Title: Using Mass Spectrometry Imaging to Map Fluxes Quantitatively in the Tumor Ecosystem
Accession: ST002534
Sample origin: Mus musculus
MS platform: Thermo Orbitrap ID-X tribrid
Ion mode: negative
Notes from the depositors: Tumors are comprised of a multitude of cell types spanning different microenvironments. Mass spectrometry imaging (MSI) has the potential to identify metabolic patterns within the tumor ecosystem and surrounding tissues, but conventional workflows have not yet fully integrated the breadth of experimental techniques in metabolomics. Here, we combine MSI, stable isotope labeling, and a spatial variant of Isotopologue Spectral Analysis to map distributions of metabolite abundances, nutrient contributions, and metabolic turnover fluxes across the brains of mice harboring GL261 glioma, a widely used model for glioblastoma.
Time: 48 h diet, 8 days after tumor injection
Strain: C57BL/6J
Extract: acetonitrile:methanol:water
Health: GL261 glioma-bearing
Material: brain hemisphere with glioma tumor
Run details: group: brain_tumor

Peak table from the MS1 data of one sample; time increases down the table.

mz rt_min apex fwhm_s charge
100.986 7.57 6.4e3 10 -
135.028 7.57 6.2e3 23 -
319.037 7.57 5.3e3 12 -
102.056 7.57 4.1e3 19 -
367.010 7.57 3.5e3 8 -
330.902 7.57 3.1e3 25 -
207.011 7.57 3.0e3 17 -
78.967 7.57 2.7e3 29 -
136.962 7.57 2.7e3 23 -
140.917 7.57 2.4e3 23 -
244.059 7.57 1.8e3 17 -
374.957 7.57 1.7e3 8 -
341.019 7.57 1.7e3 10 -
295.067 7.57 1.6e3 12 -
294.916 7.57 1.5e3 19 -
193.035 7.60 2.7e4 12 1
319.044 7.60 1.1e4 12 -
191.020 7.60 9.9e3 15 -
241.012 7.60 6.9e3 12 -
276.980 7.60 6.1e3 13 -
243.042 7.60 5.3e3 12 -
274.141 7.60 5.1e3 13 -
122.907 7.60 4.6e3 31 -
685.007 7.60 4.6e3 12 1
149.045 7.60 4.3e3 12 -
266.088 7.60 3.7e3 12 -
74.025 7.60 3.3e3 12 -
77.970 7.60 3.1e3 12 -
278.975 7.60 2.8e3 10 -
131.035 7.60 2.5e3 23 -
663.025 7.60 2.4e3 8 -
231.135 7.60 2.4e3 8 -
232.990 7.60 2.3e3 12 -
93.035 7.60 1.9e3 46 -
199.170 7.60 1.7e3 56 -
196.012 7.60 1.7e3 13 -
360.993 7.60 1.5e3 8 -
706.986 7.60 1.5e3 10 -
149.046 7.63 5.5e3 8 -
96.960 7.63 5.1e3 10 -
98.025 7.63 4.6e3 13 -
145.014 7.63 3.6e3 12 -
80.965 7.63 3.3e3 40 -
124.040 7.63 2.2e3 19 -
142.051 7.63 2.1e3 13 -
221.030 7.66 2.8e4 10 1
179.020 7.66 2.5e4 12 1
587.030 7.66 1.3e4 10 1
282.020 7.66 1.3e4 10 2
157.123 7.66 5.8e3 12 1
178.051 7.66 4.8e3 35 -
175.035 7.66 4.7e3 6 -
148.040 7.66 4.0e3 60 -
147.030 7.66 3.8e3 36 -
173.957 7.66 2.6e3 19 -
251.041 7.66 2.4e3 25 -
609.011 7.66 2.3e3 12 -
348.912 7.66 2.0e3 13 -
155.002 7.66 1.9e3 29 -
189.004 7.66 1.8e3 15 -
217.995 7.66 1.7e3 8 -
481.001 7.66 1.7e3 13 -
384.033 7.70 2.9e4 13 1
101.024 7.70 1.7e4 77 -
126.905 7.70 1.5e4 23 -
196.013 7.70 1.3e4 8 -
180.522 7.70 1.3e4 10 -
289.116 7.70 1.2e4 10 -
460.028 7.70 1.2e4 12 1
88.040 7.70 1.1e4 56 -
425.081 7.70 1.0e4 21 1
123.902 7.70 6.2e3 31 -
270.813 7.70 5.1e3 50 -
482.010 7.70 5.1e3 13 -
102.056 7.70 4.6e3 19 -
281.249 7.70 4.1e3 50 -
87.003 7.70 3.3e3 33 -
161.009 7.70 3.3e3 25 -
154.965 7.70 3.0e3 13 -
282.084 7.70 2.7e3 12 -
538.016 7.70 2.6e3 13 -
519.994 7.70 2.5e3 12 -
160.949 7.70 2.3e3 17 -
111.020 7.70 2.3e3 21 -
162.982 7.70 2.2e3 19 -
400.007 7.70 2.2e3 13 -
227.202 7.70 2.1e3 46 -
253.218 7.70 2.0e3 48 -
170.997 7.70 2.0e3 19 -
115.040 7.70 1.8e3 12 -
159.965 7.70 1.7e3 29 -
90.513 7.70 1.6e3 10 -
87.045 7.70 1.6e3 17 -
271.105 7.70 1.5e3 8 -
130.998 7.70 1.4e3 19 -
112.986 7.73 1.6e4 343 -
175.036 7.73 1.6e4 8 -
440.028 7.73 9.6e3 13 1
725.110 7.73 8.1e3 10 -
173.009 7.73 4.9e3 15 -
85.029 7.73 4.8e3 15 -
132.030 7.73 4.7e3 19 -
91.040 7.73 4.0e3 40 -
90.971 7.73 3.6e3 23 -
129.019 7.73 3.4e3 32 -
747.089 7.73 3.2e3 10 -
202.079 7.73 1.8e3 42 -
170.993 7.73 1.7e3 17 -
259.013 7.73 1.6e3 17 -
94.001 7.73 1.5e3 61 -
89.024 7.76 1.4e4 8 -
99.926 7.76 1.4e4 44 -
154.062 7.76 1.1e4 13 -
195.906 7.76 5.3e3 35 -
130.087 7.76 4.7e3 19 -
362.037 7.76 4.6e3 8 -
138.971 7.76 3.1e3 10 -
143.915 7.76 2.9e3 15 -
192.911 7.76 1.9e3 21 -
103.999 7.76 1.8e3 29 -
161.045 7.76 1.7e3 12 -
462.011 7.76 1.7e3 12 -
209.030 7.79 8.5e3 29 -
406.015 7.79 6.1e3 13 -
88.988 7.79 6.0e3 10 -
117.929 7.79 5.9e3 21 -
157.123 7.79 5.6e3 8 -
503.992 7.79 2.1e3 10 -
117.019 7.79 1.9e3 8 -
236.105 7.79 1.6e3 46 -
118.998 7.82 1.2e4 17 -
75.009 7.82 1.1e4 17 -
75.962 7.82 9.0e3 31 -
85.030 7.82 5.4e3 21 -
536.069 7.82 4.1e3 10 -
665.214 7.82 4.0e3 25 1
151.013 7.82 3.8e3 8 -
252.983 7.82 3.8e3 12 -
196.929 7.82 3.2e3 23 -
168.981 7.82 3.1e3 12 -
74.025 7.82 3.1e3 8 -
118.951 7.82 2.5e3 25 -
330.960 7.82 2.3e3 8 -
129.056 7.82 2.0e3 60 -
102.020 7.82 1.7e3 38 -
118.997 7.86 1.9e4 8 1
402.995 7.86 1.8e4 12 1
259.018 7.86 5.7e3 8 -
196.939 7.86 5.4e3 10 -
265.020 7.86 5.0e3 10 -
172.955 7.86 5.0e3 8 -
156.944 7.86 3.8e3 40 -
313.931 7.86 3.1e3 19 -
135.045 7.86 2.4e3 29 -
96.985 7.86 2.3e3 42 -
255.229 7.86 2.1e3 21 -
292.964 7.86 1.6e3 10 -
155.065 7.86 1.5e3 19 -
170.991 7.86 1.4e3 12 -
77.970 7.89 3.7e3 25 -
180.952 7.89 2.5e3 19 -
155.002 7.89 2.3e3 17 -
224.916 7.89 2.3e3 19 -
192.911 7.89 1.9e3 15 -
91.030 7.89 1.8e3 40 -
110.025 7.89 1.7e3 25 -
424.977 7.89 1.7e3 8 -
101.061 7.89 1.6e3 37 -
241.060 7.92 1.8e4 15 1
83.025 7.92 7.7e3 40 -
281.004 7.92 7.5e3 17 -
134.047 7.92 7.1e3 12 -
279.036 7.92 5.8e3 10 -
98.025 7.92 5.5e3 19 -
297.070 7.92 5.4e3 10 -
337.000 7.92 5.1e3 12 -
173.957 7.92 4.5e3 17 -
155.947 7.92 4.0e3 21 -
92.025 7.92 3.8e3 12 -
162.960 7.92 3.4e3 19 -
187.025 7.92 2.8e3 8 -
356.999 7.92 2.7e3 13 -
234.933 7.92 2.6e3 21 -
165.040 7.92 2.5e3 23 -
256.896 7.92 2.3e3 21 -
373.100 7.92 2.1e3 10 -
378.981 7.92 2.1e3 14 -
142.998 7.92 2.0e3 8 -
130.051 7.92 2.0e3 19 -
176.929 7.92 1.9e3 15 -
414.978 7.92 1.8e3 15 -
118.051 7.92 1.7e3 33 -
302.986 7.92 1.6e3 19 -
228.996 7.92 1.6e3 13 -
137.040 7.92 1.5e3 8 -
135.030 7.95 2.8e4 14 -
235.954 7.95 2.5e4 37 -
154.062 7.95 1.6e4 21 -
293.176 7.95 1.1e4 46 1
146.046 7.95 5.3e3 29 -
74.025 7.95 4.2e3 14 -
116.960 7.95 3.5e3 31 -
121.041 7.95 3.4e3 40 -
196.929 7.95 3.4e3 14 -
252.491 7.95 3.2e3 12 -
236.953 7.95 3.0e3 23 -
261.073 7.95 2.9e3 8 -
263.042 7.95 2.6e3 17 -
125.900 7.95 2.6e3 52 -
116.072 7.95 2.5e3 59 -
124.040 7.95 2.5e3 15 -
136.962 7.95 2.4e3 10 -
254.016 7.95 2.1e3 37 -
161.045 7.95 2.1e3 23 -
267.072 7.95 2.0e3 17 -
145.014 7.95 2.0e3 25 -
103.999 7.95 2.0e3 19 -
99.009 7.95 1.8e3 14 -
84.009 7.95 1.6e3 40 -
149.047 7.95 1.6e3 19 -
527.971 7.98 7.4e3 12 -
121.029 7.98 3.6e3 42 -
158.944 7.98 3.5e3 21 -
527.958 7.98 3.4e3 12 -
549.954 7.98 2.5e3 10 -
198.954 7.98 2.4e3 37 -
97.041 7.98 2.1e3 35 -
113.036 7.98 2.1e3 50 -
111.020 7.98 2.0e3 27 -
336.899 7.98 2.0e3 21 -
281.051 7.98 1.9e3 14 -
625.948 7.98 1.8e3 8 -
274.906 7.98 1.6e3 39 -
95.025 7.98 1.6e3 67 -
136.040 7.98 1.5e3 46 -
237.950 7.98 1.5e3 27 -
308.978 7.98 1.4e3 8 -
189.040 7.98 1.4e3 19 -
156.946 8.02 2.3e4 48 -
166.054 8.02 1.7e4 40 1
95.980 8.02 1.7e4 48 -
126.905 8.02 1.5e4 37 -
283.264 8.02 1.5e4 50 1
96.977 8.02 1.1e4 37 -
742.069 8.02 1.1e4 10 1
196.939 8.02 8.0e3 17 -
166.957 8.02 6.4e3 27 -
426.022 8.02 6.1e3 19 -
232.925 8.02 5.9e3 23 -
157.123 8.02 5.7e3 15 -
237.125 8.02 5.6e3 46 1
194.940 8.02 5.1e3 21 -
188.939 8.02 4.8e3 19 -
262.963 8.02 3.7e3 19 -
228.932 8.02 3.1e3 15 -
147.030 8.02 2.8e3 17 -
78.967 8.02 2.5e3 21 -
276.932 8.02 2.3e3 27 -
116.035 8.02 2.2e3 15 -
176.929 8.02 2.2e3 8 -
317.099 8.02 2.0e3 8 -
204.913 8.02 1.9e3 17 -
115.040 8.02 1.9e3 17 -
340.940 8.02 1.9e3 17 -
184.968 8.02 1.7e3 17 -
218.911 8.02 1.6e3 19 -
258.903 8.02 1.4e3 15 -
349.054 8.02 1.4e3 23 -
86.025 8.02 1.4e3 63 -
190.036 8.05 2.5e4 8 1
112.052 8.05 2.5e4 69 -
128.035 8.05 1.7e4 56 1
146.046 8.05 1.6e4 6 -
100.986 8.05 9.7e3 33 -
92.022 8.05 8.0e3 35 -
236.024 8.05 7.5e3 10 -
102.056 8.05 6.1e3 17 -
144.975 8.05 6.0e3 42 -
93.019 8.05 5.1e3 44 -
105.936 8.05 5.0e3 40 -
122.968 8.05 4.8e3 21 -
99.020 8.05 4.5e3 52 -
118.918 8.05 3.6e3 15 -
309.507 8.05 3.0e3 8 -
107.934 8.05 2.5e3 48 -
114.020 8.05 2.2e3 15 -
176.044 8.05 2.2e3 19 -
247.057 8.05 2.2e3 10 -
96.009 8.05 2.1e3 29 -
146.966 8.05 2.0e3 19 -
203.104 8.05 1.9e3 8 -
764.051 8.05 1.8e3 12 -
239.140 8.05 1.7e3 33 -
169.098 8.05 1.5e3 29 -
173.009 8.08 2.9e4 8 1
189.004 8.08 8.7e3 8 1
138.970 8.08 8.7e3 8 -
151.038 8.08 6.2e3 8 -
118.942 8.08 5.6e3 12 -
129.019 8.08 5.5e3 19 -
89.991 8.08 3.1e3 6 -
142.051 8.08 2.1e3 23 -
228.950 8.08 2.0e3 12 -
95.952 8.08 1.6e3 17 -
96.959 8.11 1.3e4 8 -
263.953 8.11 2.7e3 10 -
160.949 8.11 2.3e3 21 -
255.229 8.11 2.0e3 14 -
151.038 8.15 1.6e4 8 2
325.065 8.15 1.2e4 10 1
79.957 8.15 7.6e3 12 -
200.965 8.15 7.0e3 8 -
206.968 8.15 6.5e3 12 -
143.915 8.15 5.4e3 10 -
401.060 8.15 5.1e3 10 -
288.950 8.15 4.9e3 12 -
210.972 8.15 4.0e3 12 -
402.011 8.15 4.0e3 10 -
171.910 8.15 3.4e3 8 -
347.047 8.15 3.1e3 10 -
173.966 8.15 2.7e3 10 -
150.962 8.15 2.3e3 12 -
219.051 8.15 2.1e3 10 -
403.008 8.15 2.0e3 10 -
304.081 8.15 2.0e3 10 -
607.174 8.15 1.9e3 8 -
173.006 8.15 1.9e3 8 -
244.953 8.15 1.8e3 14 -
149.047 8.15 1.6e3 14 -
270.939 8.15 1.4e3 10 -
138.971 8.18 2.1e4 10 -
189.004 8.18 1.8e4 8 1
129.019 8.18 1.1e4 10 -
274.981 8.18 1.0e4 12 -
489.076 8.18 7.8e3 10 -
85.029 8.18 6.8e3 10 -
118.942 8.18 6.3e3 12 -
226.942 8.18 5.9e3 12 -
633.125 8.18 5.5e3 8 -
110.970 8.18 4.1e3 10 -
74.025 8.18 4.1e3 8 -
78.958 8.18 3.6e3 12 -
249.062 8.18 3.6e3 13 -
90.028 8.18 3.5e3 35 -
340.930 8.18 3.3e3 10 -
393.079 8.18 3.2e3 8 -
111.009 8.18 3.0e3 14 -
275.089 8.18 3.0e3 8 -
121.029 8.18 2.9e3 8 -
96.009 8.18 2.9e3 10 -
80.965 8.18 2.5e3 10 -
221.030 8.18 2.3e3 10 -
122.907 8.18 1.8e3 8 -
105.019 8.18 1.6e3 14 -
281.015 8.18 1.5e3 8 -
87.045 8.18 1.5e3 19 -
295.067 8.21 2.9e4 10 1
305.069 8.21 1.2e4 8 2
205.035 8.21 1.1e4 10 -
92.022 8.21 7.7e3 40 -
588.076 8.21 5.4e3 12 -
265.057 8.21 5.2e3 12 -
380.015 8.21 5.0e3 8 -
667.064 8.21 5.0e3 10 -
98.025 8.21 4.8e3 77 -
479.047 8.21 3.3e3 8 -
186.965 8.21 3.3e3 14 -
669.060 8.21 3.1e3 8 -
256.905 8.21 3.0e3 8 -
130.087 8.21 3.0e3 8 -
277.057 8.21 2.7e3 15 -
264.951 8.21 1.7e3 12 -
370.978 8.21 1.7e3 10 -
78.967 8.21 1.7e3 13 -
247.046 8.21 1.5e3 17 -
196.938 8.24 2.9e4 13 -
372.902 8.24 9.5e3 8 -
270.926 8.24 8.7e3 8 -
392.876 8.24 7.8e3 10 -
252.934 8.24 5.8e3 10 -
294.906 8.24 5.6e3 8 -
360.950 8.24 5.1e3 8 -
252.915 8.24 4.8e3 6 -
194.937 8.24 4.5e3 13 -
272.934 8.24 3.2e3 8 -
312.901 8.24 2.8e3 8 -
261.073 8.24 2.8e3 8 -
330.911 8.24 2.7e3 13 -
414.858 8.24 2.7e3 6 -
394.885 8.24 2.7e3 6 -
294.890 8.24 2.6e3 8 -
282.953 8.27 2.8e4 8 -
176.961 8.27 8.0e3 8 -
448.887 8.27 4.8e3 10 -
314.880 8.27 3.7e3 10 -
81.953 8.27 1.5e3 10 -
118.918 8.31 2.6e3 8 -
572.814 8.31 2.5e3 8 -
448.890 8.34 8.0e3 6 -
274.920 8.34 4.6e3 11 -
